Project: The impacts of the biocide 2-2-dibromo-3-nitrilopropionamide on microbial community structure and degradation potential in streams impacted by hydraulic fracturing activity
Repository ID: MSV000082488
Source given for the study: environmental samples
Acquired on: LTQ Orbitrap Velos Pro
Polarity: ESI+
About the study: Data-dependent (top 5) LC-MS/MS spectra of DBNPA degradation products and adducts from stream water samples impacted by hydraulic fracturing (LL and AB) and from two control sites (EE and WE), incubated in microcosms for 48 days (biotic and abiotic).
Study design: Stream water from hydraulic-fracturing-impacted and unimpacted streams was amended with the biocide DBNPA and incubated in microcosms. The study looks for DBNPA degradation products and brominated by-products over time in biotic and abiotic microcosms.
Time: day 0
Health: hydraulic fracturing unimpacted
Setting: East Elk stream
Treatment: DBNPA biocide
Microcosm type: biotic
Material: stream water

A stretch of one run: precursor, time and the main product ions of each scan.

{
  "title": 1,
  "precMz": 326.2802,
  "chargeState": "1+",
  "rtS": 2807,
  "ions": {"100.1122": 5, "182.1540": 6, "182.1905": 4, "192.1386": 2, "199.2170": 8, "209.1651": 90, "210.1491": 69, "226.1917": 3, "227.1756": 37, "280.0321": 2, "298.0320": 2, "308.2699": 100, "309.2540": 3, "326.2806": 2}
}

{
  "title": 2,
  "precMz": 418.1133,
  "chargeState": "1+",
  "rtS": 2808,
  "ions": {"192.1384": 17, "209.1650": 56, "210.1490": 12, "216.1231": 5, "217.1264": 5, "226.1915": 10, "309.2537": 33, "317.2337": 10, "318.2177": 8, "322.0346": 5, "335.2443": 100, "336.2479": 12, "374.0297": 12, "399.3119": 13}
}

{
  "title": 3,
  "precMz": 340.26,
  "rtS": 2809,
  "ions": {"209.1650": 12, "210.1490": 3, "226.1915": 9, "227.1755": 3, "228.1595": 3, "267.7227": 17, "276.2359": 2, "276.7280": 5, "322.0348": 20, "330.7623": 5, "331.2541": 100}
}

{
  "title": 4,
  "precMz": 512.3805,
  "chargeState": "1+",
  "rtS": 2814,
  "ions": {"354.2381": 3, "467.0519": 5, "467.3231": 5, "477.0720": 9, "490.2567": 3, "494.0999": 3, "495.0828": 100, "502.7750": 28, "503.2765": 14, "503.7787": 3}
}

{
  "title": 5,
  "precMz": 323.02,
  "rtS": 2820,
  "ions": {"251.0340": 9, "295.0239": 12, "304.0241": 100, "305.0276": 23, "323.0187": 15}
}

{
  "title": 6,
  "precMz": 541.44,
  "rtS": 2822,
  "ions": {"201.1025": 100, "202.1341": 3, "522.9764": 4, "523.1137": 57, "524.1453": 23}
}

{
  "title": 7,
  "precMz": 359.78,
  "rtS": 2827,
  "ions": {"209.1648": 2, "210.1488": 3, "296.2516": 13, "296.7533": 4, "301.2251": 3, "350.7779": 100, "351.2796": 29}
}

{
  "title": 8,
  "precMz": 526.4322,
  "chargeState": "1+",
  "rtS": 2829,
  "ions": {"337.2149": 5, "375.7704": 7, "451.3281": 8, "453.3459": 100, "481.0889": 36, "481.3045": 13, "481.3412": 7, "502.8168": 5, "503.3181": 22, "503.8161": 9, "507.3572": 7, "508.1140": 5, "508.2357": 10, "508.3574": 19}
}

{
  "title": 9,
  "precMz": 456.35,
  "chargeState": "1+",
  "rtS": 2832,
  "ions": {"209.1651": 14, "210.1488": 3, "210.1683": 17, "211.1522": 4, "211.1717": 7, "226.1915": 4, "227.1949": 5, "228.1984": 2, "337.2318": 8, "338.2346": 14, "419.3292": 5, "435.3332": 5, "437.3394": 100, "438.3423": 14}
}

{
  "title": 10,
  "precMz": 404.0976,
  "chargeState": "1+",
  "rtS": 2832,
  "ions": {"276.2152": 4, "283.7370": 4, "306.0549": 4, "334.0502": 4, "363.9670": 6, "369.0875": 5, "378.0395": 14, "381.9753": 4, "386.2523": 23, "386.9948": 4, "387.0977": 100, "387.1338": 18, "387.2676": 8, "396.3104": 11}
}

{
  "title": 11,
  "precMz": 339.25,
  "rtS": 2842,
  "ions": {"180.1384": 4, "210.1491": 4, "227.1758": 2, "241.0034": 3, "267.2069": 6, "275.7202": 7, "282.1938": 15, "290.7072": 50, "293.1285": 8, "307.2018": 84, "321.0032": 9, "321.2171": 6, "330.2465": 14, "330.7385": 100}
}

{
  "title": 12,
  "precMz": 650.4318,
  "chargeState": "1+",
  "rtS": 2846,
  "ions": {"221.1387": 4, "265.1649": 6, "309.1913": 7, "353.2174": 6, "385.2440": 3, "397.2437": 4, "429.2701": 3, "473.2962": 3, "517.3225": 6, "561.3489": 9, "562.3523": 3, "605.3752": 100, "606.3787": 45, "607.3807": 4}
}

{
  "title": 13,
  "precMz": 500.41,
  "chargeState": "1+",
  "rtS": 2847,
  "ions": {"209.1650": 44, "210.1490": 41, "273.2169": 45, "337.2127": 43, "338.2157": 26, "343.3065": 27, "409.9710": 20, "435.3332": 43, "453.3432": 100, "454.3471": 82, "481.3747": 55, "482.3037": 28, "482.3452": 33, "482.3783": 73}
}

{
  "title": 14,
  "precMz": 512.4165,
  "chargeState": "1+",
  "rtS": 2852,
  "ions": {"467.0498": 3, "467.3218": 7, "467.3590": 4, "477.0726": 9, "494.0970": 4, "495.0820": 100, "502.7744": 40, "503.2759": 29, "503.7787": 7}
}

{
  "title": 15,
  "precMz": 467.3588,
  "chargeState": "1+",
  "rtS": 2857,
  "ions": {"209.1650": 24, "210.1490": 4, "223.1807": 21, "224.1646": 7, "226.1914": 9, "240.2072": 6, "336.2282": 20, "337.2316": 5, "340.2960": 6, "350.2440": 9, "431.3382": 6, "449.3487": 100, "450.0250": 4, "450.3519": 60}
}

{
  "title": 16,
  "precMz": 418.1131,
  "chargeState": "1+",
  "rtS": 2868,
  "ions": {"192.1384": 18, "209.1650": 57, "210.1490": 13, "210.1683": 9, "226.1914": 10, "309.2537": 35, "310.2572": 10, "317.2336": 9, "318.2178": 7, "335.2443": 100, "336.2478": 28, "374.0295": 5, "399.3120": 14, "400.3136": 5}
}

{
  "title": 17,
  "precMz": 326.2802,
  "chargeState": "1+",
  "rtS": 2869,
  "ions": {"100.1121": 4, "182.1541": 10, "182.1906": 4, "199.2169": 4, "209.1650": 70, "210.1490": 100, "227.1756": 35, "308.2698": 73, "309.2534": 4}
}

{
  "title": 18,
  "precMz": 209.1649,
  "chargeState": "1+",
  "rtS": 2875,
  "ions": {"82.0651": 4, "83.0855": 6, "84.0808": 3, "96.0808": 5, "100.1121": 97, "110.0601": 12, "122.0601": 3, "127.0867": 63, "139.0867": 100, "192.1384": 6, "209.1651": 6}
}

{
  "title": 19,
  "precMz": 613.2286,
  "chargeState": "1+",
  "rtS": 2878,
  "ions": {"298.2041": 6, "368.2705": 9, "399.2873": 18, "413.0791": 9, "468.3242": 5, "484.1206": 6, "485.3524": 6, "505.1049": 22, "568.1744": 100, "590.3616": 12, "594.4422": 24, "595.0959": 10, "595.3873": 18, "596.3918": 6}
}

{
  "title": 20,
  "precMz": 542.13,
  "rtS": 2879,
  "ions": {"201.1034": 94, "202.1067": 62, "202.1352": 13, "240.2339": 10, "385.2715": 18, "412.3752": 6, "413.3781": 8, "473.3626": 13, "485.3619": 8, "523.1161": 16, "523.4149": 9, "523.9829": 6, "524.0811": 5, "524.1228": 100}
}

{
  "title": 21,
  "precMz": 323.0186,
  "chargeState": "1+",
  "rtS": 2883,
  "ions": {"175.0025": 2, "223.0391": 6, "251.0340": 49, "295.0238": 70, "304.0241": 100, "305.0276": 23, "323.0187": 71}
}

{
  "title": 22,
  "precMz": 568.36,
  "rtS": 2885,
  "ions": {"201.1027": 34, "350.0668": 87, "351.0702": 10, "368.0773": 100, "369.0808": 14, "505.1045": 46, "506.1077": 9, "523.1149": 19, "524.1184": 5, "532.1515": 4, "545.8340": 11, "546.3357": 7, "550.1624": 33, "551.1654": 8}
}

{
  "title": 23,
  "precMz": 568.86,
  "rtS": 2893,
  "ions": {"201.1024": 21, "209.1648": 3, "343.3071": 14, "350.0663": 42, "368.0768": 100, "435.3332": 5, "453.3442": 11, "475.1136": 6, "505.1036": 51, "523.1137": 27, "545.8332": 4, "550.1614": 29, "550.4307": 3, "551.4644": 7}
}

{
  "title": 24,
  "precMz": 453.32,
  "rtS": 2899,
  "ions": {"209.1653": 15, "210.1493": 5, "226.1918": 8, "326.2809": 2, "336.2286": 17, "343.3074": 2, "417.3234": 4, "435.3337": 100, "436.3375": 3}
}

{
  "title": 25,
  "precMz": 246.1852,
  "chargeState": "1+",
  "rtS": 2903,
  "ions": {"100.1122": 3, "172.1122": 8, "173.1200": 15, "186.1279": 4, "209.1649": 17, "210.1683": 10, "227.1755": 9, "228.0319": 2, "228.1747": 100, "246.1854": 47}
}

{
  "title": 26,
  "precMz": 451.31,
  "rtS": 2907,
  "ions": {"207.1492": 5, "209.1646": 2, "323.2809": 2, "324.2647": 5, "336.2286": 3, "337.2121": 3, "354.2389": 26, "378.0400": 4, "379.0429": 3, "406.2486": 2, "424.0448": 4, "428.7774": 100, "429.2791": 40, "433.3175": 33}
}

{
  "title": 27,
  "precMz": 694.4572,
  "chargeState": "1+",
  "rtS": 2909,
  "ions": {"221.1387": 3, "265.1651": 5, "309.1914": 8, "353.2178": 7, "397.2441": 5, "429.2704": 3, "441.2701": 4, "561.3492": 5, "605.3755": 8, "606.3790": 4, "649.4016": 100, "650.4052": 50, "651.4078": 6, "677.4971": 14}
}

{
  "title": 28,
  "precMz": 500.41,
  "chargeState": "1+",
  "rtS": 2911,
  "ions": {"209.1381": 5, "355.2423": 8, "369.2365": 6, "409.9742": 15, "438.0734": 15, "453.3399": 10, "455.1641": 100, "455.2540": 13, "455.9811": 9, "482.0628": 36, "482.1063": 10, "482.3036": 23, "483.0427": 7, "483.0599": 6}
}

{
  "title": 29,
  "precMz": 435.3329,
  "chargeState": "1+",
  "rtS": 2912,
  "ions": {"182.1544": 5, "209.1655": 39, "210.1495": 25, "226.1919": 50, "227.1954": 7, "228.1599": 7, "308.2704": 2, "309.2545": 5, "335.2453": 9, "336.2289": 100, "337.2323": 21, "417.3237": 31, "418.3442": 69, "435.3340": 6}
}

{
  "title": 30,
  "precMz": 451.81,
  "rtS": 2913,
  "ions": {"207.1492": 9, "209.1647": 4, "210.1488": 2, "323.2801": 3, "324.2648": 8, "336.2279": 6, "337.2121": 5, "354.2388": 82, "379.0430": 3, "424.0453": 14, "428.7773": 100, "429.2791": 12, "433.0316": 3, "433.3174": 69}
}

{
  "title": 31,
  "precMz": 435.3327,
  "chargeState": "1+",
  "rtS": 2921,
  "ions": {"182.1540": 6, "209.1649": 43, "210.1489": 27, "226.1913": 51, "227.1948": 6, "228.1593": 9, "308.2697": 3, "309.2537": 6, "335.2444": 10, "336.2280": 100, "337.2314": 18, "417.3226": 29, "418.3431": 56, "435.3330": 15}
}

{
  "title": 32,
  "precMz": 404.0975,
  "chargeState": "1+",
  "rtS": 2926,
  "ions": {"331.2541": 20, "331.7562": 9, "360.0502": 16, "385.0821": 34, "386.0846": 28, "386.1138": 21, "386.2818": 8, "387.1175": 6, "389.3192": 13, "389.8220": 8, "394.3122": 100, "394.7843": 6, "394.8135": 49, "395.3129": 7}
}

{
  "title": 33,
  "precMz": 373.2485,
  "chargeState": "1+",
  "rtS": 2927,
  "ions": {"172.1122": 11, "228.1748": 33, "245.2013": 42, "337.2123": 28, "355.2240": 100, "373.2485": 20}
}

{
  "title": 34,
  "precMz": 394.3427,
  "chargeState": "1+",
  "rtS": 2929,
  "ions": {"149.1326": 4, "159.1169": 5, "209.1649": 95, "215.1794": 4, "225.1638": 13, "227.1755": 36, "242.1904": 4, "243.1744": 20, "250.2166": 9, "260.2009": 59, "278.2114": 100, "376.3323": 70, "377.3159": 4, "394.3428": 21}
}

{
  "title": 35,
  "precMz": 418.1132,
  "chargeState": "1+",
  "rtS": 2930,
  "ions": {"192.1383": 16, "209.1649": 59, "210.1489": 12, "210.1682": 6, "226.1913": 9, "291.2795": 14, "309.2536": 35, "310.2574": 7, "317.2336": 10, "318.2176": 7, "335.2442": 100, "336.2477": 22, "399.3117": 13, "400.3323": 25}
}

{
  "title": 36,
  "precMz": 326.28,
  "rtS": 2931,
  "ions": {"100.1121": 7, "182.1540": 19, "182.1905": 5, "199.1806": 12, "199.2170": 8, "209.1650": 96, "210.1490": 78, "227.1755": 38, "268.2149": 2, "308.1862": 5, "308.2697": 100, "309.2171": 10, "309.2538": 4, "317.2568": 6}
}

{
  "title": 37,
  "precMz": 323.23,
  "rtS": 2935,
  "ions": {"161.1326": 4, "178.1591": 4, "226.1439": 3, "251.0339": 9, "288.1959": 3, "295.0238": 13, "304.0241": 7, "305.0277": 6, "305.2222": 100}
}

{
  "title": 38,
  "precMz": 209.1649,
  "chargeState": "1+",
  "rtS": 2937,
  "ions": {"82.0651": 4, "83.0855": 6, "84.0807": 3, "96.0808": 6, "100.1121": 99, "110.0601": 11, "122.0601": 2, "127.0867": 61, "139.0866": 100, "192.1384": 7, "209.1650": 4}
}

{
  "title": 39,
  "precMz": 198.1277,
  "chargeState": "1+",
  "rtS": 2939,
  "ions": {"91.0542": 40, "106.0652": 15, "169.9300": 4, "181.1012": 100}
}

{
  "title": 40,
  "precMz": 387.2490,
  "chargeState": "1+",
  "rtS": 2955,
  "ions": {"210.1490": 7, "227.1755": 5, "228.1595": 5, "242.1752": 5, "259.2018": 2, "337.2122": 56, "355.2229": 33, "369.2382": 100}
}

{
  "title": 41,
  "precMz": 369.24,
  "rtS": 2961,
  "ions": {"210.1489": 34, "227.1755": 7, "228.1594": 9, "242.1751": 11, "337.2119": 100, "338.2155": 7, "351.0691": 11, "369.2383": 5}
}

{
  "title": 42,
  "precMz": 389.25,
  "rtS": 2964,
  "ions": {"175.0026": 2, "337.2123": 3, "338.2158": 5, "339.2184": 16, "355.2228": 2, "356.2263": 7, "357.2289": 24, "369.2383": 6, "370.2420": 19, "371.2445": 100}
}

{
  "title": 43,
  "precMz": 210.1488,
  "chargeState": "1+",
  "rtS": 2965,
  "ions": {"100.0757": 9, "100.1121": 11, "111.0441": 30, "112.0757": 10, "126.0914": 9, "128.0706": 61, "140.0706": 26, "147.1169": 9, "164.1434": 10, "166.1591": 5, "175.1118": 5, "182.1539": 100, "192.1383": 37, "210.1489": 33}
}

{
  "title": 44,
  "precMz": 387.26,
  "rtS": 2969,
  "ions": {"210.1494": 13, "227.1760": 8, "228.1600": 9, "242.1757": 8, "259.2023": 3, "337.2129": 70, "338.2165": 4, "355.2237": 36, "356.2272": 4, "369.2390": 100, "370.2425": 14}
}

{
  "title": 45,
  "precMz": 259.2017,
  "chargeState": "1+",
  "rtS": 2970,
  "ions": {"100.1120": 18, "117.1386": 5, "209.1648": 100, "210.1489": 15, "227.1754": 54, "242.1750": 5}
}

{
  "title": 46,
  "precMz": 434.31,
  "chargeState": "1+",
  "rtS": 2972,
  "ions": {"166.1591": 17, "183.1856": 5, "209.1649": 51, "210.1489": 26, "226.1914": 51, "227.1755": 5, "293.2220": 6, "318.2181": 5, "324.2644": 7, "325.2961": 17, "326.2802": 32, "335.2439": 7, "336.2281": 100, "417.3224": 75}
}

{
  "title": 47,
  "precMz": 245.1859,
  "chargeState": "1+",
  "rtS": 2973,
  "ions": {"100.1121": 18, "117.1386": 8, "209.1649": 100, "210.1489": 7, "213.1315": 2, "227.1473": 3, "227.1755": 55, "228.1594": 2}
}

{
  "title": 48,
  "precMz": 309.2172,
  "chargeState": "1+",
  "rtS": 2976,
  "ions": {"100.1120": 6, "111.0441": 12, "112.0757": 4, "128.0707": 11, "140.0707": 6, "182.1540": 75, "182.1906": 4, "199.1804": 3, "209.1649": 13, "210.1490": 100, "227.1755": 7, "291.0482": 6, "291.2069": 3, "309.2171": 4}
}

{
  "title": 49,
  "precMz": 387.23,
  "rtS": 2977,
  "ions": {"210.1492": 3, "227.1758": 4, "228.1598": 4, "242.1754": 3, "337.2126": 45, "355.2233": 31, "369.2386": 100}
}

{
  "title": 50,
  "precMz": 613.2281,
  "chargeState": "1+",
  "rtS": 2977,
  "ions": {"201.1022": 5, "350.0680": 3, "368.2686": 5, "387.2445": 4, "471.3528": 5, "505.1031": 6, "567.8320": 6, "568.1095": 5, "589.8589": 56, "590.3613": 100, "590.8646": 14, "594.4327": 9, "595.1016": 7, "595.3681": 8}
}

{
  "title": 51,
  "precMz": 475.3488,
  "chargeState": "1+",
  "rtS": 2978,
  "ions": {"387.2488": 9, "404.1393": 2, "412.0453": 3, "429.7637": 3, "430.1031": 6, "430.2733": 7, "439.0910": 2, "457.0645": 2, "457.1030": 100}
}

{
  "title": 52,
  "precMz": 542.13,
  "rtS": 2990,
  "ions": {"200.0952": 7, "201.1031": 67, "202.1064": 49, "210.1499": 5, "323.0200": 8, "412.2842": 6, "413.3874": 13, "505.0966": 4, "505.4136": 5, "523.1147": 26, "523.4238": 12, "523.9923": 5, "524.0811": 8, "524.1213": 100}
}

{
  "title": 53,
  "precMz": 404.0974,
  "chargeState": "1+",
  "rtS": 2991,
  "ions": {"209.1647": 6, "259.2015": 6, "275.2121": 20, "359.0587": 12, "360.0501": 9, "375.0614": 6, "376.0443": 6, "385.0817": 72, "385.2494": 44, "386.0846": 100, "386.1154": 11, "386.2364": 85, "394.3115": 29, "394.8104": 7}
}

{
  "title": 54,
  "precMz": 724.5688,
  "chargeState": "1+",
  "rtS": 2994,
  "ions": {"287.2413": 4, "353.2196": 7, "425.2369": 5, "451.2167": 4, "485.2932": 8, "524.1212": 6, "635.3787": 8, "670.0612": 19, "678.4981": 17, "679.4102": 100, "688.4449": 4, "689.3950": 5, "706.4537": 25, "707.4047": 60}
}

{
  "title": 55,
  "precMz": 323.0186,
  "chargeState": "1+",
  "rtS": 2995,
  "ions": {"223.0390": 3, "251.0340": 27, "295.0238": 38, "304.0241": 100, "305.0276": 21, "323.0187": 37}
}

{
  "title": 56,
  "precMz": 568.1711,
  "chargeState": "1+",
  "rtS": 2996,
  "ions": {"201.1022": 14, "209.1649": 20, "336.2281": 15, "343.3068": 100, "350.0659": 23, "351.0694": 23, "368.0765": 39, "369.0800": 36, "435.3330": 44, "453.3437": 84, "506.1066": 13, "524.1171": 35, "551.1642": 53, "551.4643": 49}
}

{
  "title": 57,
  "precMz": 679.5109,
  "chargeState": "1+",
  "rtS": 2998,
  "ions": {"209.1666": 15, "226.1932": 7, "326.2829": 11, "336.2309": 23, "435.3368": 47, "436.3402": 16, "452.3634": 19, "453.3466": 7, "453.3678": 7, "562.3996": 8, "643.4962": 8, "661.5069": 34, "662.5102": 23, "679.5166": 100}
}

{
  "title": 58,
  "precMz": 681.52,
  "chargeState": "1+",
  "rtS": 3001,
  "ions": {"209.1651": 10, "326.2806": 7, "327.2842": 7, "336.2286": 12, "337.2319": 13, "435.3336": 20, "436.3370": 43, "437.3402": 8, "453.3639": 10, "454.3466": 7, "553.4509": 6, "662.5052": 38, "663.5083": 16, "681.5183": 100}
}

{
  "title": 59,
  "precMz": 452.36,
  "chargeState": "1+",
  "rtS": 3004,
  "ions": {"209.1649": 100, "210.1489": 13, "226.1915": 44, "227.1755": 17, "228.1595": 10, "326.2805": 3, "336.2281": 70, "343.3068": 15, "417.3222": 2, "434.3490": 62, "435.3331": 34}
}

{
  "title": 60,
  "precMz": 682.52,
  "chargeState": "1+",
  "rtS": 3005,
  "ions": {"209.1653": 9, "210.1687": 8, "327.2844": 8, "336.2288": 9, "337.2324": 14, "338.2350": 10, "435.3340": 13, "436.3374": 35, "437.3402": 39, "453.3641": 8, "454.3680": 8, "663.5085": 57, "664.5112": 22, "682.5213": 100}
}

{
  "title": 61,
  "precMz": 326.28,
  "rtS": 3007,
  "ions": {"100.1120": 8, "128.0707": 3, "147.1168": 3, "182.1539": 12, "192.1383": 3, "199.2169": 2, "209.1649": 93, "210.1488": 100, "227.1755": 52, "308.2697": 59, "309.2537": 4, "317.2565": 2}
}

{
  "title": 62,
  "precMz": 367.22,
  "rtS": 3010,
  "ions": {"209.1649": 8, "236.1245": 4, "245.1299": 10, "349.2086": 11, "349.7105": 6, "357.2169": 5, "357.7140": 5, "358.2138": 100, "358.7155": 39}
}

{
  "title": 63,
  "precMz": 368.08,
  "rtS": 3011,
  "ions": {"209.1649": 4, "245.1299": 4, "349.2086": 5, "350.0660": 100, "358.2138": 40, "358.7154": 17, "359.2144": 18, "359.7154": 5}
}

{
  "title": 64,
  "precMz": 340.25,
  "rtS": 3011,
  "ions": {"209.1649": 5, "210.1490": 26, "227.1755": 18, "228.1594": 5, "267.7226": 3, "276.7277": 100, "277.2294": 12, "331.2541": 69, "331.7554": 6}
}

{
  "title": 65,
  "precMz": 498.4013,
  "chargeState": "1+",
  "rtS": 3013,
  "ions": {"240.9782": 7, "272.1989": 11, "337.2134": 36, "354.2397": 15, "355.2252": 18, "382.2354": 41, "454.2910": 8, "454.3491": 36, "455.3248": 13, "467.2940": 16, "471.3735": 9, "474.5392": 7, "481.3040": 100, "482.0649": 10}
}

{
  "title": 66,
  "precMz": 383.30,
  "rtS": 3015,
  "ions": {"210.1489": 2, "261.2065": 2, "310.7590": 22, "311.2606": 3, "319.2724": 2, "337.2122": 3, "356.0555": 8, "374.2906": 100, "374.7924": 16}
}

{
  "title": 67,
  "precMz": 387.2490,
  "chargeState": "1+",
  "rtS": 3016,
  "ions": {"210.1489": 2, "227.1755": 4, "228.1595": 3, "242.1751": 3, "337.2121": 42, "355.2228": 32, "369.2381": 100}
}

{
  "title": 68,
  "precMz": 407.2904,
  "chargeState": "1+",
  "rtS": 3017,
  "ions": {"227.1794": 22, "244.2059": 5, "245.1900": 4, "262.2166": 13, "279.2432": 4, "280.2271": 22, "288.1957": 2, "336.2321": 3, "353.2589": 24, "354.2426": 7, "371.2694": 63, "372.2533": 3, "389.2798": 100}
}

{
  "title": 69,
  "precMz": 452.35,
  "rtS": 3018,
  "ions": {"209.1647": 36, "210.1487": 9, "226.1912": 13, "326.2799": 4, "335.2439": 2, "336.2278": 26, "343.3064": 3, "417.3220": 6, "435.3326": 100}
}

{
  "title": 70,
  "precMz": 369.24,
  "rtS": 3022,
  "ions": {"210.1489": 18, "227.1755": 5, "228.1595": 6, "242.1751": 8, "337.2120": 100, "350.0659": 8, "351.0691": 32, "359.2144": 3}
}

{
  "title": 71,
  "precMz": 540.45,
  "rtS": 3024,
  "ions": {"198.1498": 12, "201.1032": 18, "209.1659": 21, "210.1499": 12, "297.2550": 7, "314.2817": 58, "336.2296": 18, "337.2137": 14, "343.3083": 79, "424.3189": 28, "435.3351": 39, "453.3458": 76, "522.4401": 100, "540.4508": 13}
}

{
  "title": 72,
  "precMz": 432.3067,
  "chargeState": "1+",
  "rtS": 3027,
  "ions": {"208.9538": 8, "209.1648": 25, "210.9501": 8, "310.7595": 9, "318.9219": 8, "320.9193": 62, "322.9162": 43, "326.2800": 10, "334.2119": 8, "336.2282": 33, "388.0918": 15, "415.0825": 100, "415.3054": 13, "423.3520": 9}
}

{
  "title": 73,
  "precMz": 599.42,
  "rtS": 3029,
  "ions": {"209.1655": 7, "210.1494": 9, "228.1753": 19, "245.2019": 22, "337.2133": 3, "354.2550": 41, "355.2389": 87, "373.2495": 5, "453.3602": 5, "454.3440": 77, "471.3703": 100, "472.3737": 4, "581.4077": 78, "599.4181": 89}
}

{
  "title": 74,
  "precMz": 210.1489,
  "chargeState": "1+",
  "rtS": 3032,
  "ions": {"84.0808": 2, "100.1121": 16, "101.1154": 3, "111.0441": 6, "126.0914": 6, "127.0867": 7, "128.0707": 13, "139.0866": 10, "140.0707": 5, "140.0900": 3, "164.1434": 7, "166.1591": 5, "182.1540": 100, "192.1384": 22}
}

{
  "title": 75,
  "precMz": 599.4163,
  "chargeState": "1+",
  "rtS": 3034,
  "ions": {"209.1663": 6, "210.1503": 9, "228.1762": 23, "245.2029": 23, "354.2565": 41, "355.2404": 88, "356.2437": 7, "454.3459": 78, "455.3493": 7, "471.3722": 100, "472.3756": 14, "581.4102": 70, "582.4136": 11, "599.4205": 97}
}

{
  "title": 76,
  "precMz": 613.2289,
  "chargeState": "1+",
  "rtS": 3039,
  "ions": {"355.2383": 26, "368.0778": 10, "369.2175": 41, "372.2650": 22, "467.3375": 11, "468.3229": 31, "471.3696": 29, "485.3489": 20, "505.1022": 13, "568.1081": 11, "568.1720": 15, "589.8582": 11, "590.3608": 21, "595.3859": 100}
}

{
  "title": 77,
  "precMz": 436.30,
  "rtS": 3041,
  "ions": {"182.1544": 4, "209.1654": 35, "210.1494": 23, "226.1918": 51, "227.1953": 5, "228.1598": 7, "309.2543": 4, "326.2810": 2, "335.2452": 8, "336.2287": 100, "337.2322": 15, "413.7734": 3, "417.3234": 39, "418.3265": 8}
}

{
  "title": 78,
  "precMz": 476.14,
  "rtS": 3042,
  "ions": {"333.2228": 14, "350.0657": 20, "351.2319": 48, "368.0769": 68, "405.0868": 27, "413.0772": 26, "430.2734": 28, "431.0873": 100, "449.0759": 27, "450.0604": 33, "458.0792": 17, "458.1341": 57, "466.3132": 13, "467.3220": 35}
}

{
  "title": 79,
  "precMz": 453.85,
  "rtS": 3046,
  "ions": {"209.1652": 13, "210.1492": 4, "226.1918": 6, "336.2286": 13, "417.3233": 3, "435.3336": 100, "436.3376": 3, "444.3388": 3}
}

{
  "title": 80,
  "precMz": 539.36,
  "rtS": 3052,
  "ions": {"199.0875": 17, "411.3711": 5, "441.2716": 4, "471.3766": 4, "485.2977": 5, "494.3029": 5, "494.8230": 4, "495.1212": 8, "503.0897": 12, "504.0929": 4, "516.8323": 100, "517.3337": 76, "521.0995": 19, "522.1038": 4}
}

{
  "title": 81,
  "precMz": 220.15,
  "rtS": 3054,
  "ions": {"55.0511": 4, "65.8827": 4, "93.0211": 4, "95.1000": 4, "174.0183": 11, "177.0184": 7, "183.9995": 4, "186.1726": 20, "192.0292": 100, "192.0444": 99, "193.0328": 6, "193.0478": 7, "193.8768": 4, "210.0549": 11}
}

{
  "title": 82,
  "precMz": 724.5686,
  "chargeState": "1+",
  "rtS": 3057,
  "ions": {"350.0649": 4, "480.3174": 8, "502.9573": 4, "506.1057": 8, "523.1117": 8, "524.1411": 22, "650.9036": 5, "670.0616": 17, "671.0670": 5, "677.4954": 32, "679.4111": 58, "688.4777": 5, "701.4300": 11, "706.4862": 100}
}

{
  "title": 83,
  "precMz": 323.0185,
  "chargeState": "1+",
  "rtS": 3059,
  "ions": {"223.0390": 3, "251.0340": 28, "295.0238": 37, "304.0241": 100, "305.0276": 22, "323.0188": 38}
}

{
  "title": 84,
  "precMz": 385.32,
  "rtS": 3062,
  "ions": {"175.0026": 29, "210.0787": 11, "226.1442": 5, "237.0659": 7, "313.0972": 27, "314.1003": 7, "353.2072": 26, "357.0587": 8, "357.0863": 7, "367.0727": 17, "367.0892": 12, "367.2227": 14, "368.0765": 100, "375.2943": 15}
}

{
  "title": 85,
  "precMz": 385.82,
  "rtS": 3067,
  "ions": {"175.0025": 8, "210.0788": 3, "237.0660": 2, "313.0975": 6, "314.0993": 2, "341.2168": 5, "350.0660": 12, "353.2070": 8, "357.0583": 2, "357.0871": 2, "367.0727": 5, "367.2218": 4, "368.0765": 100, "369.0797": 2}
}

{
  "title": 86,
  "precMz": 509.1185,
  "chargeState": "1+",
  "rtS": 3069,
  "ions": {"412.0710": 14, "445.0508": 29, "463.9983": 18, "464.0631": 82, "472.9797": 17, "478.4026": 100, "479.4044": 28, "481.2700": 9, "490.3406": 16, "490.3629": 15, "490.4032": 29, "490.9892": 33, "491.0554": 54, "491.4063": 17}
}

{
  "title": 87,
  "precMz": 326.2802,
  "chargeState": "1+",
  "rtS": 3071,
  "ions": {"100.1121": 7, "182.1540": 9, "182.1905": 4, "192.1382": 3, "199.2170": 6, "209.1650": 100, "210.1490": 91, "227.1755": 44, "308.1878": 2, "308.2697": 91, "309.2535": 5}
}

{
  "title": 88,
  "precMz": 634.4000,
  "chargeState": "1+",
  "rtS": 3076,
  "ions": {"205.1073": 15, "249.1337": 7, "294.1603": 10, "429.2687": 8, "435.3314": 7, "473.2966": 9, "517.3210": 5, "525.1222": 7, "561.3486": 100, "589.3430": 26, "598.0759": 32, "611.8721": 49, "616.0843": 11, "616.4799": 24}
}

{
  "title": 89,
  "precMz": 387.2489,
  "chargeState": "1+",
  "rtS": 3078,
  "ions": {"210.1489": 3, "227.1755": 4, "228.1594": 4, "242.1751": 4, "337.2121": 46, "355.2229": 31, "369.2381": 100}
}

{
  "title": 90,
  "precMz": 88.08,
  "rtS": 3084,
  "ions": {"54.0633": 3, "70.0651": 100, "71.0491": 20, "83.8667": 3}
}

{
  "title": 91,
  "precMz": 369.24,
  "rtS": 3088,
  "ions": {"210.1490": 11, "227.1755": 4, "228.1595": 5, "242.1751": 6, "337.2122": 99, "350.0662": 34, "351.0693": 100, "359.2144": 8, "359.7156": 3, "360.2118": 3}
}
